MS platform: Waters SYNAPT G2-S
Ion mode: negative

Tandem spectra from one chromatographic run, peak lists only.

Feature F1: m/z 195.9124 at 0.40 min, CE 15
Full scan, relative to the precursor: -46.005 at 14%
148.901 100; 149.907 62

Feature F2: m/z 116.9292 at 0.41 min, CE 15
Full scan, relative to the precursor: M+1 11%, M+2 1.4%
99.926 100

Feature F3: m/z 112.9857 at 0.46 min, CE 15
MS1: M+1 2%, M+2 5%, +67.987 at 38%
99.925 100

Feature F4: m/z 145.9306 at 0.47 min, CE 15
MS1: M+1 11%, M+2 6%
102.971 100

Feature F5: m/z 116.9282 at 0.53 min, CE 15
68.560 60; 69.297 52; 87.012 62; 99.925 58; 105.226 100

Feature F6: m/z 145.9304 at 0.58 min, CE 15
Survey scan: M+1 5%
104.975 100

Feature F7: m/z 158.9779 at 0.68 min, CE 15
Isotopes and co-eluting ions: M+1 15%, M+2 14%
110.857 100; 118.944 100

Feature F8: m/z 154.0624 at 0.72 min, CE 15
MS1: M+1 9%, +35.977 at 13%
78.958 28; 78.961 100; 96.969 92; 112.905 38; 137.036 49; 154.061 85

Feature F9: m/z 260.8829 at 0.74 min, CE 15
75.008 54; 96.021 44; 96.960 41; 102.055 72; 113.033 74; 118.942 100; 129.036 81; 145.992 87; 168.102 93; 176.910 44

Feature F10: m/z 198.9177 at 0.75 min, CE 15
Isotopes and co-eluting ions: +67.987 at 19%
128.034 100

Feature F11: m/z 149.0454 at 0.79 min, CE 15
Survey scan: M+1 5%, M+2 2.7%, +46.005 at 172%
75.009 51; 88.889 54; 101.026 54; 129.014 100; 129.020 37; 149.045 28; 149.048 77

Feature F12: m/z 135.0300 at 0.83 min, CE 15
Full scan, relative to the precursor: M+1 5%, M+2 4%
74.941 76; 120.944 100

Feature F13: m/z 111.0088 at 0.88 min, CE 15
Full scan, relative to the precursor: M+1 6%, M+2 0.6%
91.906 28; 111.008 100

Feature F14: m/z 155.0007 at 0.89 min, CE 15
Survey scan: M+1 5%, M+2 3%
96.960 100

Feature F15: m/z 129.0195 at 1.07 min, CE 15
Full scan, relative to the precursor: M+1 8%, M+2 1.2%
62.586 100

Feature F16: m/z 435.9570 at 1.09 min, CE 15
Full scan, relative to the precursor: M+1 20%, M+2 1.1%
111.963 11; 127.919 14; 127.956 30; 139.994 12; 155.951 100; 156.958 36; 170.006 12; 195.983 18; 200.951 22; 283.962 19

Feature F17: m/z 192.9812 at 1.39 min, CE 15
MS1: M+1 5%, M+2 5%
80.969 49; 90.903 38; 112.039 100; 116.020 60; 137.025 65; 140.046 67; 146.869 38; 150.942 50; 171.175 38; 175.962 70

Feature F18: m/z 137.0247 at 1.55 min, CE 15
100.252 49; 108.046 64; 137.025 100

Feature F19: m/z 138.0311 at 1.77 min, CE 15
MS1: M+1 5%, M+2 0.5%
127.017 100

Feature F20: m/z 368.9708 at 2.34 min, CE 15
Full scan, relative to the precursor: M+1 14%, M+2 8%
93.035 24; 119.051 10; 134.037 11; 135.045 14; 136.053 12; 172.992 100; 173.995 8; 195.066 19; 245.081 7; 289.071 11

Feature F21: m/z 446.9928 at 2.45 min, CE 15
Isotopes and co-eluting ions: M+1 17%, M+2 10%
79.957 4; 80.965 4; 132.046 9; 212.002 100; 213.005 10; 213.997 4

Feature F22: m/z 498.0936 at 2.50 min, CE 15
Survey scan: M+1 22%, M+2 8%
79.956 7; 80.965 9; 127.050 8; 134.059 6; 212.002 100; 213.006 10; 276.270 5; 295.125 6; 296.132 8; 365.087 6

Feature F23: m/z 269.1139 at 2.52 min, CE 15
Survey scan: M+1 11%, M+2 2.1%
109.018 21; 149.063 25; 150.033 33; 155.047 24; 176.011 81; 178.025 44; 189.057 100; 193.047 43; 193.088 25; 269.110 21

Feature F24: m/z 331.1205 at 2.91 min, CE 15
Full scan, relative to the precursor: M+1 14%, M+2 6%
79.957 1; 96.961 3; 177.128 2; 181.016 2; 301.074 17; 302.078 3; 303.066 1; 316.091 1; 327.296 1; 331.121 100

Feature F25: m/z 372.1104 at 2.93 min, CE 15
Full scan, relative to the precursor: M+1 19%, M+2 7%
135.045 15; 163.022 14; 187.001 9; 187.009 10; 208.097 11; 292.155 100; 293.156 7; 320.987 8; 372.109 30; 372.116 11

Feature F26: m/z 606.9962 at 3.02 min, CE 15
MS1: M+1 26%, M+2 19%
107.050 13; 187.007 100; 188.010 7; 189.003 5; 397.002 24

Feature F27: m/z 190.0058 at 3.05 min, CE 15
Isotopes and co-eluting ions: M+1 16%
105.035 5; 107.050 100; 108.053 17; 109.055 8

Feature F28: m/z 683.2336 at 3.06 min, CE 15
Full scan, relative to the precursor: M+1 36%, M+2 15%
79.956 8; 107.052 8; 187.008 100; 188.008 12; 188.012 6; 189.000 8; 258.953 5; 278.994 6; 350.858 6; 566.190 7

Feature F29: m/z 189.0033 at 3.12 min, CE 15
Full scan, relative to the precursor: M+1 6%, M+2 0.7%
93.035 3; 105.033 4; 106.040 3; 107.051 100; 108.054 80; 109.056 14; 113.847 10; 114.063 8; 114.108 3; 189.002 11

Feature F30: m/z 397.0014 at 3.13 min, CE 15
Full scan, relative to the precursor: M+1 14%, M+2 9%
79.958 4; 107.051 47; 108.053 3; 113.024 3; 187.007 100; 221.078 12; 317.102 3

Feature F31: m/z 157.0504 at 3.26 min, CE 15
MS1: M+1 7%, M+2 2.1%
54.019 42; 111.010 42; 113.015 100

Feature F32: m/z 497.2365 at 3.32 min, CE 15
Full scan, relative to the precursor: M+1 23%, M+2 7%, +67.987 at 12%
167.024 15; 255.067 15; 286.179 18; 320.149 17; 321.205 100; 322.210 22; 385.456 15; 429.214 28; 452.121 20; 497.237 30

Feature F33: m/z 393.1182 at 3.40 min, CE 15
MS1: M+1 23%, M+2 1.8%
75.009 9; 129.019 11; 169.068 11; 171.081 100; 172.084 13; 177.040 26; 195.052 28; 215.070 29; 221.078 8; 349.202 9

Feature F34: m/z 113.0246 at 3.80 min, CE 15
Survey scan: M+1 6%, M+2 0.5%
68.914 100

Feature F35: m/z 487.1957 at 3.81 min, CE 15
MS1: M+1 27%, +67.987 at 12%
96.960 34; 161.061 17; 207.061 100; 247.097 19; 373.201 30; 415.209 65; 430.142 22; 443.202 50; 443.218 24; 444.212 22

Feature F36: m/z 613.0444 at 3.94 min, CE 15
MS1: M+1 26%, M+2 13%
169.066 8; 171.082 30; 172.085 4; 215.072 61; 216.075 8; 251.039 4; 295.028 100; 296.031 13; 297.025 5; 613.044 18

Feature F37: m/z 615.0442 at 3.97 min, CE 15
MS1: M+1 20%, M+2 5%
169.066 13; 171.082 41; 172.085 18; 215.072 91; 216.075 47; 295.028 100; 296.031 69; 297.025 41; 297.035 14; 615.045 15

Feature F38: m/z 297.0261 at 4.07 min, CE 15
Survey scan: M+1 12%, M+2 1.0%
143.051 11; 144.054 8; 169.066 63; 170.070 100; 171.081 75; 172.085 92; 173.088 8; 215.071 24; 216.075 45; 217.077 7

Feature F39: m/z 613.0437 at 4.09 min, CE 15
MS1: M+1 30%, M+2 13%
171.081 19; 188.013 9; 215.072 24; 215.077 16; 216.072 6; 216.078 8; 295.028 100; 300.967 5; 403.970 5; 613.046 9

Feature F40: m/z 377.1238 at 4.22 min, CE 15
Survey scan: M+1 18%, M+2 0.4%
128.951 51; 146.959 90; 148.045 47; 227.073 100; 247.071 49; 264.089 56; 277.096 51; 279.091 60; 291.112 73; 337.117 59

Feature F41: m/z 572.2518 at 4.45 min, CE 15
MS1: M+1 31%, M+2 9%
79.957 1; 96.960 9; 209.079 1; 309.965 1; 366.151 1; 413.473 1; 529.125 1; 572.252 100

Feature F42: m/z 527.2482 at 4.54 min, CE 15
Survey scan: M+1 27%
319.191 100; 320.194 23; 321.200 5

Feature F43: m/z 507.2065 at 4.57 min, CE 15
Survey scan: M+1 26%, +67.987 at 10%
120.082 24; 185.879 14; 221.089 15; 250.049 14; 251.127 20; 303.023 16; 323.067 13; 371.726 17; 392.113 19; 507.208 100

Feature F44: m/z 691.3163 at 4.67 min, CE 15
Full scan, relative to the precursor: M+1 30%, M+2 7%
345.155 100; 346.158 14

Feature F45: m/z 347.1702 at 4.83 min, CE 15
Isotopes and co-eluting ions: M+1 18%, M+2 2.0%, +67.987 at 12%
85.031 50; 186.034 24; 190.994 38; 191.917 28; 193.977 22; 199.076 19; 257.055 21; 299.293 17; 308.742 21; 347.169 100

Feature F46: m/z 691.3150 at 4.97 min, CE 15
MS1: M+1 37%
345.155 100; 346.158 16

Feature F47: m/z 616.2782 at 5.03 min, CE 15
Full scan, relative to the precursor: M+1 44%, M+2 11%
72.992 9; 96.959 11; 114.030 8; 116.934 5; 277.092 5; 345.150 21; 413.256 8; 571.102 11; 598.155 6; 616.276 100

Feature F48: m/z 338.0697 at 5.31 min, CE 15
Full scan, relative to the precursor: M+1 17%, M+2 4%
131.051 3; 145.030 5; 146.038 3; 159.045 16; 161.061 3; 187.041 7; 216.103 7; 258.113 100; 259.116 16

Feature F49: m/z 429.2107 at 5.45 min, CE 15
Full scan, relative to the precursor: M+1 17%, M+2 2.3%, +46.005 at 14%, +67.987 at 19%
113.024 51; 120.080 51; 124.077 80; 148.115 69; 156.142 100; 219.142 47; 229.138 46; 237.152 58; 255.157 76; 429.207 86

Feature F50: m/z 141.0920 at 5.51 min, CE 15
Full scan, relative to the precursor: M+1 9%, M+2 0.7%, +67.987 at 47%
117.035 100; 141.093 91

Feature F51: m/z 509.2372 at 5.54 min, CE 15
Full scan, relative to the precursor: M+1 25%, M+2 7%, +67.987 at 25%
113.024 8; 124.118 5; 158.973 6; 237.872 5; 262.987 8; 333.206 100; 334.212 18; 443.173 12; 444.181 5; 509.239 14

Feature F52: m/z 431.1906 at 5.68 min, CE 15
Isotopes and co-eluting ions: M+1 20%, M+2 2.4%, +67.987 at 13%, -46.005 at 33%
98.965 14; 113.025 24; 171.084 17; 222.120 11; 224.833 10; 259.191 12; 307.006 12; 366.107 18; 366.199 12; 431.194 100

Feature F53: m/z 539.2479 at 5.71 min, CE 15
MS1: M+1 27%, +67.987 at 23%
85.029 52; 113.028 39; 116.930 59; 301.178 38; 337.236 43; 425.253 64; 493.080 38; 495.086 36; 525.271 52; 539.247 100

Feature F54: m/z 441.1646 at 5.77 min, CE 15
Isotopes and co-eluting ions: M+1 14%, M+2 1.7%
96.960 16; 113.023 24; 150.064 32; 150.071 16; 185.058 14; 218.129 32; 219.137 100; 220.142 74; 263.125 42; 441.165 95

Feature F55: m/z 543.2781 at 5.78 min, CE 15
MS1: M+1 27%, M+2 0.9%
89.024 11; 171.947 9; 276.104 10; 287.886 10; 319.092 11; 348.178 11; 365.166 11; 451.098 10; 483.036 11; 543.276 100

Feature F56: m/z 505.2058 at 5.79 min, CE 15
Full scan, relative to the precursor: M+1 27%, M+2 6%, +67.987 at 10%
145.930 9; 238.050 10; 272.016 9; 287.125 7; 329.101 9; 330.168 8; 331.083 7; 461.139 7; 497.442 10; 505.202 100

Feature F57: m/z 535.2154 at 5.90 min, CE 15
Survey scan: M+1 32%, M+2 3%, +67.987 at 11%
113.023 57; 148.900 58; 297.099 78; 347.169 100; 359.197 62; 387.837 62; 399.180 57; 490.149 54; 530.627 54; 535.215 75

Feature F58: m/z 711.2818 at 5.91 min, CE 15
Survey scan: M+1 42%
113.025 8; 155.148 5; 262.094 6; 344.149 7; 345.152 10; 347.171 19; 445.206 100; 446.205 10; 489.195 26; 711.285 16

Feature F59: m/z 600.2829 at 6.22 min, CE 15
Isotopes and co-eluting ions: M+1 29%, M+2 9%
96.960 7; 600.283 100

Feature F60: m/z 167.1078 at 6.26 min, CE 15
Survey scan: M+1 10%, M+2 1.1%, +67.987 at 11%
167.122 100

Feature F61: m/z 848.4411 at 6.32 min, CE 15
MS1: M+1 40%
354.106 7; 493.226 7; 539.249 51; 540.245 6; 540.256 5; 541.264 100; 542.258 5; 542.271 9; 548.305 7; 564.917 5

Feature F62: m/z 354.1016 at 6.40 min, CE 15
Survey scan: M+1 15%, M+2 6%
122.038 30; 163.075 34; 164.082 38; 183.176 36; 233.157 58; 272.128 43; 273.130 33; 274.143 100; 313.214 28; 354.099 61

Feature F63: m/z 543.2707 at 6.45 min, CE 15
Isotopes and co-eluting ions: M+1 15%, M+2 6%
125.081 22; 170.072 18; 298.147 31; 334.215 22; 377.389 25; 464.296 50; 464.307 21; 479.216 18; 479.229 78; 543.267 100

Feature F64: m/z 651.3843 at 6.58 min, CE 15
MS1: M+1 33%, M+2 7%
202.072 1; 448.305 1; 576.354 1; 651.384 100

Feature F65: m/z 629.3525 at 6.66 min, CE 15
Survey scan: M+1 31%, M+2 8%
133.014 5; 134.159 7; 163.816 4; 170.073 10; 193.037 4; 224.061 15; 224.065 8; 351.161 9; 584.314 5; 629.351 100

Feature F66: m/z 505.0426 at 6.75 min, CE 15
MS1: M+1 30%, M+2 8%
100.933 49; 116.929 99; 126.950 36; 142.946 40; 150.948 29; 154.943 100; 170.073 58; 256.934 27; 269.190 28; 331.190 80

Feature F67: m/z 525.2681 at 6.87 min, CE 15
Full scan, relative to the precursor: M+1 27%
74.025 5; 96.961 8; 407.237 3; 440.188 3; 446.290 69; 447.290 18; 448.305 11; 457.206 4; 507.258 3; 525.269 100

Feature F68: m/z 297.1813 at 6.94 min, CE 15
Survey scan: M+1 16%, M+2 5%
127.050 30; 145.059 34; 184.057 32; 193.159 29; 195.047 37; 207.102 33; 213.058 24; 251.000 23; 251.166 100; 280.131 25

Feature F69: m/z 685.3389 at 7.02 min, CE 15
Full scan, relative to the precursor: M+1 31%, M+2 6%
189.973 45; 275.025 34; 331.173 21; 367.789 21; 411.192 24; 511.293 20; 622.272 21; 627.379 100; 638.425 39; 658.129 27

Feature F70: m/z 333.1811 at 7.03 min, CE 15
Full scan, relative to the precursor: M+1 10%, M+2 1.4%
99.008 49; 133.936 34; 157.123 77; 177.126 36; 189.979 37; 191.972 57; 203.145 100; 224.176 57; 243.883 44; 291.090 47

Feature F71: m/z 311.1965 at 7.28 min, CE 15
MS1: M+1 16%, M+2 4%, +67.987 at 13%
127.049 5; 145.061 11; 174.956 5; 177.118 6; 183.012 100; 184.020 23; 210.034 5; 222.042 7; 225.148 8; 233.190 5

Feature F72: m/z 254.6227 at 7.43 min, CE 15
96.959 23; 96.962 100; 98.955 22; 115.041 16; 124.004 13; 132.052 16; 138.046 16; 157.068 15; 171.044 34; 224.062 21

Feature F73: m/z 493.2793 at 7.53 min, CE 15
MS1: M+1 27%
72.993 2; 85.031 3; 203.854 2; 316.256 5; 317.251 2; 319.186 4; 319.224 2; 448.797 3; 475.268 5; 493.280 100

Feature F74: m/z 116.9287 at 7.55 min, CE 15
99.926 100; 99.933 15; 100.933 20; 116.928 28

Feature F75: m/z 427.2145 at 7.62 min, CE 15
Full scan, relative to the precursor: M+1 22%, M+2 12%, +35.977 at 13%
96.960 3; 186.154 3; 212.972 4; 253.180 3; 261.144 4; 275.150 3; 285.119 7; 294.829 4; 353.180 6; 427.216 100

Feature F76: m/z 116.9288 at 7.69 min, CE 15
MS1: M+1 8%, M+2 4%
51.351 18; 79.692 35; 84.596 17; 99.924 100; 99.928 45; 107.222 22; 116.929 33

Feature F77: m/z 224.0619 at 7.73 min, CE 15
50.955 9; 71.922 10; 93.897 7; 96.961 100; 97.965 8; 98.954 8; 128.073 11; 147.079 10; 198.067 17; 224.062 40

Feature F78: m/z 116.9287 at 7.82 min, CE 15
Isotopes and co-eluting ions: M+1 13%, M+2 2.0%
58.327 13; 99.926 100; 100.926 9; 116.929 78

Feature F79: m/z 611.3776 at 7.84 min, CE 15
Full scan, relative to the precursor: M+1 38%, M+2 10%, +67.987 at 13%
85.931 26; 175.023 46; 193.039 29; 356.757 33; 361.112 35; 368.024 27; 412.709 29; 483.739 58; 499.121 42; 611.377 100

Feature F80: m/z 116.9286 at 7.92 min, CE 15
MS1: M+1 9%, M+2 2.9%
54.034 32; 71.943 43; 81.044 22; 99.926 100; 100.010 19; 100.929 17; 109.077 17; 110.042 12; 112.031 17; 116.929 26

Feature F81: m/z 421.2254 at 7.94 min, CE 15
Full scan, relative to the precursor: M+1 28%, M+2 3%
139.022 11; 162.071 13; 174.865 21; 185.162 12; 209.117 13; 211.041 8; 279.086 8; 374.242 34; 381.112 17; 421.227 100

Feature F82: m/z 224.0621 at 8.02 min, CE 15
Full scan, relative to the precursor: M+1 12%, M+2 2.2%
96.961 100; 98.953 13; 98.958 23; 205.159 14

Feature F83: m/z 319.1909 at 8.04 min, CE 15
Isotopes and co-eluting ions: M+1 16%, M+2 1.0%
116.929 45; 117.931 60; 160.891 28; 184.900 67; 199.852 25; 227.025 32; 275.205 68; 276.212 57; 319.189 100

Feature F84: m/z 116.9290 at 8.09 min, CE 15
99.926 100; 100.925 43; 100.931 6; 116.928 36

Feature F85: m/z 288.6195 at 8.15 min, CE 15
96.961 100; 99.926 21; 124.009 41; 139.914 24; 161.014 19; 208.865 36; 216.057 34; 270.793 15

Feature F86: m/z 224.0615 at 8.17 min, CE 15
59.818 100; 69.205 85; 196.088 56

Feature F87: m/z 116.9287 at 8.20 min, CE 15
83.931 55; 99.921 17; 99.926 93; 99.967 33; 100.924 55; 101.924 31; 116.928 100

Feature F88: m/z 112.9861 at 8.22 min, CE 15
97.932 29; 99.926 100; 100.580 14

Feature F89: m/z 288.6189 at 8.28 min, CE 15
96.960 100; 125.012 25; 161.893 11; 165.130 12; 231.139 16; 232.062 17; 234.079 20; 235.074 13

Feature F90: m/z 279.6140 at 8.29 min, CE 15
84.083 34; 96.959 41; 96.962 43; 129.055 30; 130.088 100; 166.969 21; 209.026 24

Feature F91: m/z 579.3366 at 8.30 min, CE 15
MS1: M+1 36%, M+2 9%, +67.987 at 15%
131.035 61; 131.904 63; 202.895 44; 265.148 65; 415.685 100; 444.815 43; 447.225 39; 461.334 41; 498.296 56; 579.341 62

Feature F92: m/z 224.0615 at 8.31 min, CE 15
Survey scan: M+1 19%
143.900 100

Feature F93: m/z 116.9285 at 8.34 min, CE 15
80.879 10; 99.925 100; 100.930 25; 116.928 65

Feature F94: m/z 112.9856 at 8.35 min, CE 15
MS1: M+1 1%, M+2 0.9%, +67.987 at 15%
76.861 41; 99.926 100

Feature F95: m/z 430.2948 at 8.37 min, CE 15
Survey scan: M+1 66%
132.057 54; 137.025 49; 178.912 100; 188.112 61; 226.230 95; 232.836 51; 251.829 56; 261.021 83; 293.181 68; 340.935 41

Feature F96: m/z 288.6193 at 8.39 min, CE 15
67.925 47; 96.960 100; 102.927 91; 103.867 63; 206.885 79; 214.844 53; 262.739 91; 277.053 51; 278.312 43; 286.792 44

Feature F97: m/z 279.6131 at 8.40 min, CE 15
79.958 44; 96.959 74; 106.982 100; 145.896 44; 237.185 35

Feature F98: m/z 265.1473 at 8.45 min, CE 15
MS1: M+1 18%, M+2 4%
74.658 25; 96.960 59; 265.145 100

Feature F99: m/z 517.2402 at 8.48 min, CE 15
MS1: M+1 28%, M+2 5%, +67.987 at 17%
85.028 4; 291.920 4; 449.253 100; 450.256 49; 517.235 5

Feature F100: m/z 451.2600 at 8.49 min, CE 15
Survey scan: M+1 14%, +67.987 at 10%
85.029 11; 113.025 14; 123.062 9; 193.121 21; 230.095 19; 272.787 10; 280.010 14; 332.754 13; 366.269 15; 451.258 100
